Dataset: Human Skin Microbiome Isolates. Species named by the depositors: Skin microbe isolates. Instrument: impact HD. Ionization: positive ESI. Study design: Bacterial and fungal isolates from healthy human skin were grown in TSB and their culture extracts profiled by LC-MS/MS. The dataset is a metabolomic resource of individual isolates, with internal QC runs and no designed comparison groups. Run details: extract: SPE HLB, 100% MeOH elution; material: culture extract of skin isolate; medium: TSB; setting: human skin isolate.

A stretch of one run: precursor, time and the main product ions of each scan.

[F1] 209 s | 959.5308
BEGIN PEAKS
142.095:19.71
217.114:11.01
229.137:31.37
245.111:12.76
305.174:14.18
333.170:32.91
383.221:100.00
384.223:18.36
548.270:24.10
577.301:23.01
627.351:46.31
628.352:17.13
792.396:14.42
959.530:13.48
END PEAKS

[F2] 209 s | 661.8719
BEGIN PEAKS
70.026:18.10
183.127:13.92
229.136:66.89
230.095:19.84
244.112:52.78
245.096:100.00
246.102:14.86
326.196:15.84
342.170:13.10
383.221:20.64
397.238:16.70
455.261:12.38
496.309:14.32
583.323:22.58
END PEAKS

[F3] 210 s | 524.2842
BEGIN PEAKS
70.026:18.48
130.036:27.27
155.035:26.90
169.052:79.00
181.074:50.54
215.120:91.41
225.120:59.77
226.126:20.42
266.114:28.74
282.146:90.23
310.143:100.00
311.147:22.75
395.221:47.36
411.196:40.09
END PEAKS

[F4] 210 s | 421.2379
BEGIN PEAKS
70.026:8.73
116.040:3.35
120.051:2.94
130.035:2.35
151.097:95.02
152.100:11.08
169.109:2.58
179.095:29.37
180.098:4.21
207.093:100.00
208.096:13.50
215.120:33.89
216.123:5.24
229.137:3.44
END PEAKS

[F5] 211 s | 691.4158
BEGIN PEAKS
70.026:11.23
147.050:16.06
169.109:10.35
183.127:13.81
211.125:13.45
227.085:12.16
229.137:24.87
236.121:15.00
244.112:100.00
245.112:17.19
326.196:10.17
344.172:9.95
349.213:16.49
427.249:36.21
END PEAKS

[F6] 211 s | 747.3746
BEGIN PEAKS
70.026:8.62
86.061:7.42
116.040:7.70
136.048:4.55
211.125:5.66
233.111:100.00
234.114:15.77
261.108:43.82
262.111:7.54
279.121:9.64
372.183:9.52
376.179:26.66
377.182:6.26
469.240:14.44
END PEAKS

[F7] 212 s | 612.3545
BEGIN PEAKS
171.125:63.28
199.087:34.96
199.124:100.00
227.084:56.35
229.100:21.56
229.137:19.40
245.100:28.00
298.199:16.91
342.171:35.23
344.171:98.49
345.175:17.77
455.260:33.45
583.323:73.44
584.326:27.88
END PEAKS

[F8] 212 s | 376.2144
BEGIN PEAKS
91.020:8.01
106.033:27.93
118.034:21.37
132.052:4.17
174.104:100.00
175.108:14.47
180.090:7.46
217.114:27.95
218.118:4.75
231.131:28.39
232.135:6.20
259.128:5.83
263.124:50.00
264.126:9.53
END PEAKS

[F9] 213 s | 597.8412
BEGIN PEAKS
142.096:52.83
199.087:41.94
227.085:63.09
229.100:25.78
244.113:33.62
245.110:21.55
255.097:22.39
283.093:25.54
342.171:60.99
344.172:100.00
360.182:22.46
455.260:54.49
583.323:82.23
584.326:36.57
END PEAKS

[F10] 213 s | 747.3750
BEGIN PEAKS
70.026:19.09
116.040:12.98
169.109:51.37
197.107:15.65
211.124:15.69
229.136:66.94
233.111:100.00
234.114:15.88
261.108:44.53
338.124:28.15
376.178:25.76
409.201:24.02
437.197:31.20
469.240:14.23
END PEAKS

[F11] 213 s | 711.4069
BEGIN PEAKS
199.087:21.47
227.084:39.99
229.100:12.26
298.163:12.60
326.196:7.44
342.171:9.30
344.172:100.00
345.174:20.18
397.237:21.12
455.260:10.57
496.309:26.68
497.313:7.58
583.323:28.88
584.326:11.49
END PEAKS

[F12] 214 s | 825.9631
BEGIN PEAKS
211.124:17.99
227.084:35.64
229.136:38.87
230.096:31.40
244.112:81.40
245.102:22.42
296.184:20.40
326.196:29.96
344.172:100.00
345.175:17.99
360.184:18.77
583.323:53.76
707.410:20.06
725.422:40.23
END PEAKS

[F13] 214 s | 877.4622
BEGIN PEAKS
183.127:34.38
229.137:24.60
230.096:85.16
337.213:99.12
338.217:19.73
365.209:100.00
366.213:20.41
411.197:21.09
438.208:21.47
593.343:19.38
594.325:80.32
595.328:28.32
621.340:30.54
648.353:21.78
END PEAKS

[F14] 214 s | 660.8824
BEGIN PEAKS
169.110:15.38
197.107:27.69
199.087:26.64
227.084:49.02
229.100:17.00
245.099:13.05
296.184:34.84
342.171:14.92
344.172:100.00
345.174:20.31
395.257:16.67
455.261:17.26
583.324:34.08
584.327:13.48
END PEAKS

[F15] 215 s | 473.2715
BEGIN PEAKS
70.026:8.86
118.035:26.59
174.104:87.55
175.108:12.70
215.100:51.37
215.117:53.42
216.103:8.93
231.131:100.00
232.135:17.96
243.095:13.06
259.128:44.97
260.131:9.80
360.182:40.84
361.185:11.03
END PEAKS

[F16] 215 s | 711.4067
BEGIN PEAKS
199.087:22.28
211.125:14.67
227.084:44.24
229.100:12.82
229.137:34.64
244.113:16.13
298.164:14.15
326.196:17.58
344.172:100.00
345.175:19.10
397.238:24.44
455.260:12.28
496.309:22.88
583.324:31.27
END PEAKS

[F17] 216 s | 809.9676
BEGIN PEAKS
200.118:3.55
211.124:3.52
215.119:3.57
229.137:8.40
230.095:3.26
244.113:4.50
263.124:28.27
264.127:4.23
326.196:5.64
360.183:100.00
361.186:23.97
362.189:3.99
459.255:3.78
638.353:5.33
END PEAKS

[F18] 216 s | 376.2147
BEGIN PEAKS
91.020:7.65
106.033:31.15
118.035:21.17
129.041:2.52
132.053:2.97
174.104:100.00
175.108:13.51
217.114:26.88
218.118:4.74
231.131:23.68
232.135:4.36
259.128:4.50
263.124:41.28
264.127:7.04
END PEAKS

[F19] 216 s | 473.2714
BEGIN PEAKS
70.027:13.07
118.035:30.30
174.104:95.46
175.108:12.61
215.100:67.29
215.116:52.69
216.120:12.12
231.131:100.00
232.135:16.77
243.096:9.84
259.128:40.41
260.132:12.13
360.182:47.66
361.185:11.79
END PEAKS

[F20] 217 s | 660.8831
BEGIN PEAKS
70.026:24.13
169.109:22.92
197.108:40.87
199.087:28.69
227.085:53.66
229.137:30.88
245.097:97.61
296.184:48.97
342.172:32.25
344.171:100.00
395.257:22.14
455.261:35.25
583.323:62.16
584.327:25.88
END PEAKS

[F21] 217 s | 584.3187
BEGIN PEAKS
70.027:6.09
116.040:12.08
164.021:6.32
183.127:42.70
184.130:6.12
211.125:35.35
229.137:17.55
231.106:100.00
232.109:15.43
258.046:7.24
259.103:37.50
260.106:6.55
325.129:10.03
326.196:12.81
END PEAKS

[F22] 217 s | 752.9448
BEGIN PEAKS
183.126:3.60
195.092:3.18
211.125:5.15
229.136:10.13
244.112:3.96
245.099:3.31
263.123:31.18
264.126:5.29
326.196:4.27
360.183:100.00
361.186:22.44
362.189:3.77
638.350:4.04
751.440:6.38
END PEAKS

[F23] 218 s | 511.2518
BEGIN PEAKS
70.026:3.49
130.036:14.50
227.100:100.00
228.103:16.63
229.136:7.50
255.097:83.30
256.100:15.72
283.094:17.44
284.096:4.09
END PEAKS

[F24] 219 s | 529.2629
BEGIN PEAKS
70.026:2.73
130.036:8.23
227.100:89.11
228.103:14.31
229.137:12.24
255.097:100.00
256.100:19.79
283.094:26.39
284.097:5.41
END PEAKS

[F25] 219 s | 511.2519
BEGIN PEAKS
70.027:3.62
130.036:14.17
227.100:100.00
228.103:16.24
229.137:7.67
255.097:79.69
256.100:15.59
268.058:2.90
268.092:2.38
283.094:16.69
284.097:3.66
335.141:2.49
END PEAKS

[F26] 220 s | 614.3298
BEGIN PEAKS
116.040:10.04
183.127:40.06
194.034:9.52
211.124:34.91
229.137:9.59
231.106:6.17
259.103:24.12
261.119:100.00
262.122:15.50
289.116:37.21
290.119:6.09
326.196:12.52
386.174:6.12
611.315:10.27
END PEAKS

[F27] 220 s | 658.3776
BEGIN PEAKS
70.026:13.57
120.050:11.22
183.127:9.50
211.125:11.60
217.115:10.75
229.136:24.33
245.097:100.00
246.100:15.12
342.171:20.61
427.265:10.53
455.260:19.90
472.288:9.68
583.322:34.03
584.326:12.78
END PEAKS

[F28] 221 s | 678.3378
BEGIN PEAKS
116.040:9.67
183.127:51.17
184.130:6.20
211.124:43.99
212.127:5.94
229.137:8.92
240.035:3.99
258.047:19.76
325.130:100.00
326.132:19.82
326.196:19.06
353.126:46.24
354.129:10.83
450.183:8.59
END PEAKS

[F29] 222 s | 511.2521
BEGIN PEAKS
70.027:15.44
183.126:9.84
227.099:40.06
229.137:14.42
250.044:11.69
252.133:100.00
253.137:20.15
255.096:32.47
267.073:25.22
268.057:59.23
335.140:33.13
365.225:24.21
508.288:17.99
509.291:9.91
END PEAKS

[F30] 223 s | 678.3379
BEGIN PEAKS
116.040:8.95
183.127:49.78
184.130:5.88
211.124:45.00
212.127:6.34
229.137:9.58
258.047:19.06
325.130:100.00
326.133:20.07
326.196:18.07
353.126:47.66
354.129:10.46
450.183:8.27
563.270:4.19
END PEAKS

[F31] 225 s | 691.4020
BEGIN PEAKS
199.087:34.11
211.125:53.66
227.084:59.18
229.137:31.93
250.102:29.66
326.196:37.89
342.171:40.50
344.172:100.00
363.194:30.81
455.260:38.35
583.322:93.46
584.325:35.13
661.333:49.24
688.346:40.94
END PEAKS

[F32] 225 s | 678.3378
BEGIN PEAKS
116.040:10.98
183.127:52.73
184.130:6.02
211.124:46.22
229.137:22.49
244.113:7.54
258.046:19.54
325.130:100.00
326.133:21.04
326.197:22.72
353.126:42.80
354.130:10.49
450.184:8.21
473.272:6.85
END PEAKS

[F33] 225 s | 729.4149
BEGIN PEAKS
199.087:30.54
200.118:33.64
227.084:45.19
229.100:17.68
229.136:40.50
244.113:21.37
245.106:19.17
326.195:18.18
342.171:37.06
344.171:100.00
455.261:26.37
583.323:71.19
584.327:24.67
638.352:21.63
END PEAKS

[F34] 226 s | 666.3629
BEGIN PEAKS
70.027:7.64
109.044:14.59
155.056:23.39
201.118:20.35
229.136:100.00
230.140:14.12
256.129:9.66
257.113:29.66
286.162:31.20
383.221:70.02
384.224:18.33
411.196:14.28
639.351:14.59
640.353:7.12
END PEAKS

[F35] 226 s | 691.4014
BEGIN PEAKS
183.127:29.91
211.125:53.86
250.103:44.95
326.196:45.58
344.172:25.20
363.194:48.46
573.339:27.22
578.258:25.32
583.323:25.22
661.334:100.00
662.336:44.07
688.345:77.15
688.401:30.05
689.348:45.56
END PEAKS

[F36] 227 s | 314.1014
BEGIN PEAKS
140.022:4.51
167.036:44.34
168.039:6.41
178.037:9.54
185.049:100.00
186.052:10.58
188.023:4.05
195.033:13.13
206.036:11.35
213.046:26.64
266.113:4.32
268.093:4.60
273.121:16.71
274.123:3.78
END PEAKS

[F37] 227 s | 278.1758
BEGIN PEAKS
91.019:48.51
105.037:55.18
117.039:66.36
155.060:39.14
178.054:31.54
179.062:37.04
191.064:100.00
192.069:25.39
203.065:33.35
204.072:31.05
205.080:55.22
218.090:65.48
233.114:69.92
278.176:31.67
END PEAKS

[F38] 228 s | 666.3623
BEGIN PEAKS
70.026:8.22
109.044:12.27
155.056:21.01
183.127:7.36
201.118:17.64
229.136:100.00
230.139:12.71
256.129:9.41
257.113:28.34
286.163:28.32
383.221:63.62
384.224:15.97
411.196:11.93
639.350:13.71
END PEAKS

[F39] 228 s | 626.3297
BEGIN PEAKS
116.040:9.36
183.127:53.27
184.130:6.68
206.036:12.98
211.125:44.53
212.128:5.85
229.137:7.95
273.120:100.00
274.123:16.33
301.117:60.89
302.120:11.59
326.196:14.47
398.175:18.07
623.033:11.40
END PEAKS

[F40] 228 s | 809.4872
BEGIN PEAKS
211.124:5.68
229.137:8.12
244.113:6.00
245.106:6.89
326.195:5.08
342.171:7.50
344.172:4.30
360.183:8.68
376.215:11.90
473.272:100.00
474.275:31.84
475.278:5.71
572.342:4.61
751.438:5.11
END PEAKS

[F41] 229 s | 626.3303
BEGIN PEAKS
70.027:5.49
116.040:9.51
183.127:53.47
184.130:6.53
206.036:14.17
211.124:38.33
229.137:7.78
273.120:100.00
274.123:17.08
301.117:55.37
302.120:9.72
326.196:12.74
398.175:14.67
623.032:8.71
END PEAKS

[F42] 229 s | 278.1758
BEGIN PEAKS
91.019:49.83
105.037:53.71
117.039:69.48
155.060:41.36
178.055:27.42
179.062:34.67
191.064:100.00
192.069:27.32
203.065:32.18
204.072:30.81
205.081:58.98
218.090:73.78
233.115:72.80
278.176:34.16
END PEAKS

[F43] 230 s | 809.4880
BEGIN PEAKS
183.127:5.24
211.125:6.42
229.137:10.74
244.112:6.36
245.104:6.34
326.196:6.86
342.171:6.17
360.183:13.28
376.216:11.94
473.272:100.00
474.276:27.93
475.277:6.15
572.341:5.32
751.437:5.71
END PEAKS

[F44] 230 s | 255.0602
BEGIN PEAKS
154.039:21.85
155.039:3.67
181.053:100.00
182.056:9.27
209.050:44.31
210.057:8.51
211.052:2.24
227.063:94.19
228.066:9.44
237.047:2.84
255.060:2.72
END PEAKS

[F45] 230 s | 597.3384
BEGIN PEAKS
70.026:17.16
116.040:8.32
183.126:25.27
210.141:10.27
211.124:18.95
229.137:17.77
245.122:26.83
263.123:97.27
264.127:15.62
273.120:10.23
324.123:8.27
330.112:11.35
360.182:100.00
361.185:23.68
END PEAKS

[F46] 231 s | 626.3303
BEGIN PEAKS
70.027:8.71
116.040:9.68
183.127:55.71
184.130:6.67
206.036:14.49
211.124:39.84
229.136:20.09
273.120:100.00
274.123:18.33
301.117:52.98
302.119:9.00
326.196:13.01
398.174:13.54
623.031:20.53
END PEAKS

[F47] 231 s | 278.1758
BEGIN PEAKS
91.019:49.02
105.037:58.74
117.039:63.13
155.060:36.96
178.055:25.39
179.062:33.89
191.063:100.00
192.070:26.00
203.065:35.50
204.073:27.32
205.080:51.51
218.090:67.72
233.114:73.73
278.175:29.17
END PEAKS

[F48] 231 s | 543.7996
BEGIN PEAKS
70.026:25.78
86.061:15.04
116.040:74.07
132.073:32.06
183.126:17.42
211.124:21.26
215.121:15.62
229.137:100.00
230.154:22.79
233.122:24.82
252.061:27.51
261.119:21.33
268.094:19.93
296.090:30.88
END PEAKS

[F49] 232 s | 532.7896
BEGIN PEAKS
70.027:20.90
116.040:24.52
120.052:14.59
155.056:24.50
183.127:16.69
211.123:10.61
229.137:100.00
230.142:15.00
245.098:43.04
280.131:12.04
342.172:9.42
455.257:10.79
507.253:11.86
531.278:18.65
END PEAKS

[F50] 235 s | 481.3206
BEGIN PEAKS
70.027:36.16
86.061:23.69
109.044:80.96
116.040:20.83
167.130:40.94
195.126:17.04
211.161:25.51
222.141:25.20
223.127:25.63
226.106:20.18
229.136:100.00
230.141:17.90
252.140:51.03
338.198:18.85
END PEAKS

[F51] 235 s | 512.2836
BEGIN PEAKS
70.026:17.75
109.044:68.12
110.047:5.53
132.052:25.20
183.126:6.30
201.118:42.02
202.121:6.33
229.136:100.00
230.140:15.55
241.138:15.54
256.128:13.11
257.112:27.10
258.116:5.05
485.271:3.54
END PEAKS

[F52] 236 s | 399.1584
BEGIN PEAKS
167.036:11.08
185.049:28.03
186.052:3.72
195.034:5.15
213.046:19.12
214.049:3.38
248.101:12.93
249.104:2.92
266.113:100.00
267.117:20.48
294.110:2.33
END PEAKS

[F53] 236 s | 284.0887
BEGIN PEAKS
140.022:8.16
167.036:84.47
168.040:9.89
185.049:100.00
186.052:11.71
195.034:7.06
213.046:22.80
214.050:2.28
238.080:21.96
END PEAKS

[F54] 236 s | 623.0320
BEGIN PEAKS
229.136:10.54
289.929:7.36
331.943:12.65
351.950:7.92
393.963:22.24
413.971:14.75
415.964:14.73
455.982:19.58
475.990:22.18
477.985:37.52
540.004:97.71
541.005:11.49
558.014:32.05
623.031:100.00
END PEAKS

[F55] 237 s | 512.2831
BEGIN PEAKS
70.027:17.13
109.044:67.72
132.052:24.89
160.087:16.20
174.105:7.01
183.126:6.73
201.118:42.11
215.120:6.93
229.136:100.00
230.139:15.39
241.138:15.61
256.128:11.74
257.113:25.90
273.182:12.21
END PEAKS

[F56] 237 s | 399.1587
BEGIN PEAKS
167.036:11.87
185.049:29.00
186.052:3.46
195.034:5.49
213.047:17.79
214.049:3.04
248.102:12.79
249.104:3.18
266.113:100.00
267.117:21.55
294.110:2.19
325.128:2.40
END PEAKS

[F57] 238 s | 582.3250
BEGIN PEAKS
70.027:33.20
199.087:54.30
210.140:59.67
215.120:92.29
217.115:30.18
227.084:77.98
229.136:43.48
245.111:42.11
342.171:57.28
342.207:33.06
344.171:100.00
427.264:28.12
455.259:69.24
472.286:33.01
END PEAKS

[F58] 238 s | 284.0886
BEGIN PEAKS
140.022:7.20
167.036:81.93
168.039:9.82
185.048:100.00
186.051:9.90
195.034:7.95
213.046:19.57
214.049:2.11
238.080:19.36
239.084:3.02
END PEAKS

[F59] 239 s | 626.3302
BEGIN PEAKS
70.026:10.16
116.040:14.82
183.127:76.22
184.130:9.88
188.023:18.07
206.036:23.77
211.124:52.10
229.137:8.97
273.120:100.00
274.123:16.19
301.117:58.06
302.120:11.20
326.196:14.95
398.175:17.86
END PEAKS

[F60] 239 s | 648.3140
BEGIN PEAKS
183.126:2.88
211.124:1.89
229.137:6.50
244.112:2.56
251.120:3.43
324.087:1.64
348.180:4.82
438.169:7.81
439.173:2.12
505.250:9.32
506.254:2.60
551.257:22.33
552.260:6.59
648.313:100.00
END PEAKS

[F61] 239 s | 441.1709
BEGIN PEAKS
167.036:9.58
185.049:26.59
186.051:3.53
195.034:6.26
212.062:3.79
213.046:24.02
214.051:4.23
248.101:10.91
266.114:100.00
267.117:21.07
280.131:4.07
294.110:3.66
296.090:20.75
297.092:4.48
END PEAKS

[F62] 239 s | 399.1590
BEGIN PEAKS
70.026:13.84
86.060:6.96
167.036:16.38
183.126:7.50
185.048:28.76
206.034:7.79
213.046:21.55
229.139:7.45
248.101:16.20
258.047:9.45
266.113:100.00
267.116:17.30
325.129:19.68
326.133:10.03
END PEAKS

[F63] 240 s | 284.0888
BEGIN PEAKS
107.015:4.88
120.051:21.64
130.974:7.20
140.023:8.31
148.986:5.26
167.035:96.63
168.039:5.85
185.048:100.00
186.050:13.92
195.035:5.61
213.044:13.44
214.047:4.40
238.079:14.72
241.081:4.29
END PEAKS

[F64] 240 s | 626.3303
BEGIN PEAKS
70.026:10.34
116.040:14.82
183.127:74.22
188.024:18.49
206.036:24.11
211.124:50.93
229.136:9.21
273.120:100.00
274.124:16.74
301.117:55.13
302.119:10.57
326.196:13.72
398.175:17.65
623.032:13.39
END PEAKS

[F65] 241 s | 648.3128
BEGIN PEAKS
70.026:3.20
183.127:4.07
217.100:5.90
229.137:6.76
244.112:4.16
251.122:2.93
296.090:8.07
324.086:17.66
348.181:4.33
438.170:8.23
505.251:9.01
551.258:22.28
552.260:6.76
648.312:100.00
END PEAKS

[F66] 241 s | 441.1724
BEGIN PEAKS
167.036:12.05
185.048:36.08
186.052:3.99
195.034:7.09
212.062:4.51
213.046:29.59
214.049:3.74
248.102:4.35
266.113:48.32
267.117:10.89
280.130:100.00
281.133:17.88
296.089:8.69
308.126:7.23
END PEAKS

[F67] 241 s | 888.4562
BEGIN PEAKS
155.056:8.44
183.127:5.28
229.136:54.30
230.140:6.44
244.112:5.43
286.162:19.51
337.212:6.16
341.195:6.90
344.171:5.99
359.150:24.98
383.221:100.00
384.224:20.43
454.286:6.27
506.225:6.05
END PEAKS

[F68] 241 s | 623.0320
BEGIN PEAKS
116.040:13.92
183.127:74.64
188.023:14.47
206.036:23.40
211.124:51.20
273.120:100.00
301.117:58.42
326.196:13.87
398.175:17.38
475.989:12.50
477.985:22.53
540.004:57.68
558.015:20.22
623.032:59.79
END PEAKS

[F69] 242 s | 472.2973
BEGIN PEAKS
84.008:13.06
86.061:100.00
102.022:17.98
132.073:53.71
184.147:61.96
185.151:9.28
197.107:78.37
198.110:11.24
212.145:36.69
213.148:7.17
215.119:7.46
225.105:6.88
243.117:89.16
244.120:15.80
END PEAKS

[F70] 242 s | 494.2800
BEGIN PEAKS
86.061:2.56
152.006:6.07
170.019:18.68
184.147:2.09
243.117:2.71
252.141:8.58
335.183:8.73
363.180:5.04
369.162:2.53
381.191:100.00
382.194:22.85
383.197:3.17
494.280:59.33
END PEAKS

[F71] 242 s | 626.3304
BEGIN PEAKS
116.039:9.10
183.127:49.15
188.023:6.74
206.035:14.55
211.124:32.98
229.137:13.00
273.120:59.38
274.122:11.12
301.116:35.21
326.196:8.09
398.174:10.32
541.006:11.52
623.032:100.00
624.035:19.42
END PEAKS

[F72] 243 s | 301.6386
BEGIN PEAKS
86.061:37.13
139.975:40.26
157.988:42.31
176.000:24.68
185.985:35.94
195.044:26.00
216.069:58.01
253.069:57.18
265.120:30.57
271.082:99.76
281.066:33.25
289.092:84.13
299.078:100.00
300.066:30.62
END PEAKS

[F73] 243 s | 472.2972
BEGIN PEAKS
84.008:15.44
86.061:100.00
87.064:5.84
102.022:17.29
132.073:55.27
184.147:60.50
185.151:9.02
197.107:79.74
198.110:10.38
212.145:34.33
213.148:6.37
215.119:6.79
243.117:79.10
244.120:12.78
END PEAKS

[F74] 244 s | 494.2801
BEGIN PEAKS
86.061:2.36
152.006:6.98
170.018:20.54
252.140:7.53
335.183:9.48
363.182:5.16
381.191:100.00
382.195:21.89
383.197:3.29
494.280:54.15
END PEAKS

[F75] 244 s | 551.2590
BEGIN PEAKS
147.049:5.17
167.036:2.06
185.048:6.02
213.046:7.15
244.112:11.63
264.098:4.47
280.130:100.00
281.134:24.35
282.136:2.22
292.094:2.11
308.127:30.74
309.130:8.42
END PEAKS

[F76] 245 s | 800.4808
BEGIN PEAKS
86.061:7.52
184.147:13.00
212.145:58.25
216.079:12.95
217.063:10.30
234.091:15.86
242.133:10.54
243.118:8.68
341.197:100.00
342.200:18.76
426.290:8.96
454.286:51.12
455.289:13.16
567.373:18.38
END PEAKS

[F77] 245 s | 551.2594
BEGIN PEAKS
147.050:4.53
167.036:2.15
185.049:6.00
195.034:2.01
213.047:7.78
244.112:11.39
264.098:4.45
280.130:100.00
281.134:22.78
282.136:2.18
292.095:2.17
308.127:29.61
309.130:7.71
END PEAKS

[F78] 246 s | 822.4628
BEGIN PEAKS
212.145:5.23
234.091:2.43
341.197:11.14
454.286:7.09
455.288:2.31
482.255:9.55
567.373:3.39
689.422:2.57
717.417:2.37
735.431:7.32
804.452:2.86
808.417:5.82
809.417:2.38
822.463:100.00
END PEAKS

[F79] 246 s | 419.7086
BEGIN PEAKS
86.061:32.93
298.160:13.01
316.107:11.69
321.165:12.44
353.186:37.01
353.680:100.00
354.181:45.61
367.679:27.56
369.161:12.73
376.190:38.43
376.692:18.71
410.702:12.81
411.196:14.01
419.708:37.28
END PEAKS

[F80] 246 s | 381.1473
BEGIN PEAKS
105.001:100.00
106.005:8.23
146.008:17.02
153.029:3.58
163.035:5.67
185.050:3.88
186.080:3.56
209.097:17.83
231.106:24.49
232.109:5.07
237.094:6.27
280.130:6.88
304.106:12.08
381.146:21.73
END PEAKS

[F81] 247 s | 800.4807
BEGIN PEAKS
86.061:9.06
184.147:12.77
212.145:57.28
216.079:13.11
217.063:10.57
234.091:16.16
242.133:10.24
243.117:9.53
341.197:100.00
342.200:18.84
426.290:8.72
454.286:50.39
455.289:13.06
567.374:17.08
END PEAKS

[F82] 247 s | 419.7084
BEGIN PEAKS
86.061:32.93
298.159:13.77
307.164:9.82
321.164:10.25
353.186:36.30
353.680:100.00
354.180:43.04
367.677:24.85
368.179:11.44
376.190:34.40
376.692:17.20
410.704:15.28
411.194:9.88
419.708:30.57
END PEAKS

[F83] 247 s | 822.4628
BEGIN PEAKS
212.145:4.65
229.136:2.23
341.197:9.72
454.285:5.93
482.255:9.17
483.257:2.47
567.373:2.72
689.423:2.57
717.421:2.45
735.430:7.50
736.432:2.72
804.454:2.28
808.416:4.17
822.462:100.00
END PEAKS

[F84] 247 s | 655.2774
BEGIN PEAKS
70.027:0.86
116.040:1.35
183.127:2.15
211.124:1.83
229.136:2.46
244.111:3.27
245.106:1.02
283.130:1.14
301.153:3.34
326.198:0.87
329.149:1.42
596.263:2.74
597.264:0.97
655.277:100.00
END PEAKS

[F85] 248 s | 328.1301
BEGIN PEAKS
227.089:15.95
238.092:55.66
239.100:8.89
245.101:22.71
257.101:24.66
258.108:9.21
259.100:30.22
268.105:88.13
269.109:10.03
275.114:21.63
282.089:9.07
289.111:15.21
298.118:100.00
310.085:13.01
END PEAKS

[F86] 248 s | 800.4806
BEGIN PEAKS
86.061:10.24
102.022:8.31
184.147:16.16
212.145:64.40
216.079:14.69
217.064:11.30
234.091:17.20
242.133:11.36
243.117:10.78
341.197:100.00
342.200:17.41
454.286:43.48
455.288:12.63
567.374:13.59
END PEAKS

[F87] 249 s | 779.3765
BEGIN PEAKS
198.102:2.57
226.101:10.82
229.136:3.46
280.130:70.80
281.134:11.87
308.127:100.00
309.130:22.12
310.133:2.24
355.152:5.15
472.236:16.72
473.240:3.82
END PEAKS

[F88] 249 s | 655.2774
BEGIN PEAKS
70.027:1.42
116.040:1.18
183.126:1.68
211.124:1.04
229.137:2.82
244.112:4.73
245.099:1.54
280.130:1.45
301.153:1.01
308.130:1.04
397.170:2.35
596.263:1.82
653.322:1.35
655.277:100.00
END PEAKS

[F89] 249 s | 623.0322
BEGIN PEAKS
229.136:9.87
331.943:10.90
351.949:7.11
393.963:21.19
413.970:14.46
415.967:11.93
455.981:17.25
457.977:6.26
475.989:20.08
477.985:34.57
540.003:100.00
541.007:9.17
558.014:30.47
623.032:97.89
END PEAKS

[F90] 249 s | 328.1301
BEGIN PEAKS
208.079:8.84
227.089:12.18
229.086:9.83
238.093:56.54
239.099:12.88
245.101:22.34
247.098:11.01
257.101:24.02
259.099:32.86
268.105:90.04
269.111:8.83
275.113:20.58
289.112:15.31
298.118:100.00
END PEAKS

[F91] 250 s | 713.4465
BEGIN PEAKS
86.061:13.28
102.022:11.25
130.021:8.94
147.050:35.28
184.147:25.59
212.145:90.19
213.149:12.18
215.119:9.74
243.117:14.60
260.145:20.26
341.197:100.00
342.200:21.08
454.286:34.23
455.288:10.08
END PEAKS
